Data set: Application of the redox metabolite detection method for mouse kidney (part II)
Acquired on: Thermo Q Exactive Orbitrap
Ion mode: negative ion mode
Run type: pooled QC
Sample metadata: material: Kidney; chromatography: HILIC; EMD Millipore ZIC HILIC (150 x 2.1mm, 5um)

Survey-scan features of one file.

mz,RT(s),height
228.012,233,1.1e7
213.992,233,9.4e6
215.995,233,6.7e6
244.973,233,6.0e6
275.972,233,4.2e6
201.001,233,4.0e6
175.010,233,3.9e6
217.986,233,3.7e6
259.970,233,2.9e6
193.008,233,2.5e6
134.007,233,2.3e6
87.883,233,2.2e6
241.974,233,2.0e6
94.996,233,1.6e6
233.986,233,1.6e6
394.930,234,4.6e6
196.979,235,1.1e8
306.985,235,6.3e7
139.989,235,2.6e7
394.938,235,1.0e7
394.944,235,8.8e6
205.986,235,7.8e6
230.981,235,6.6e6
171.987,235,5.9e6
124.987,235,3.5e6
164.989,235,2.7e6
228.008,235,2.1e6
231.982,236,2.6e7
261.519,236,1.6e6
259.984,236,2.2e8
275.979,236,5.8e7
303.974,236,3.8e7
257.995,236,1.9e7
203.995,236,6.9e6
256.974,236,3.2e6
87.885,236,2.9e6
98.743,236,2.8e6
214.987,236,2.6e6
226.008,236,2.5e6
229.998,236,2.3e6
394.965,238,1.8e9
138.986,238,3.6e8
790.941,238,8.7e7
350.975,238,2.9e7
110.991,238,2.8e7
257.993,238,1.7e7
199.010,238,1.4e7
232.973,238,1.4e7
307.989,238,9.0e6
170.995,238,8.8e6
257.963,238,8.7e6
124.994,238,8.2e6
172.023,238,8.1e6
138.020,238,7.2e6
204.979,238,5.8e6
261.973,238,5.3e6
151.981,238,4.1e6
398.956,238,3.6e6
162.002,238,3.5e6
177.979,238,3.3e6
201.992,238,2.9e6
321.985,238,2.8e6
227.202,238,1.9e6
304.978,239,6.2e6
257.970,239,1.3e7
242.981,239,1.2e7
154.985,239,1.1e7
107.991,239,9.2e6
308.981,239,6.5e6
123.994,239,5.0e6
232.993,239,4.4e6
139.985,239,2.9e6
228.978,239,2.6e6
202.987,239,1.7e6
154.963,239,1.5e6
199.982,241,5.9e6
416.947,241,4.8e6
174.002,241,2.9e6
257.959,241,2.5e6
258.007,241,2.5e6
257.871,241,2.4e6
167.005,241,2.2e6
259.963,241,1.8e6
198.002,241,1.7e6
395.181,241,1.2e6
274.980,242,8.3e6
258.003,242,4.8e6
103.040,242,3.4e6
812.922,242,3.4e6
794.939,242,2.2e6
245.981,242,2.2e6
233.977,242,1.9e6
283.264,242,1.6e6
258.020,242,1.6e6
234.969,242,1.5e6
257.939,242,9.9e5
111.020,243,7.2e6
75.009,243,6.2e6
395.000,243,3.7e6
309.984,243,1.4e6
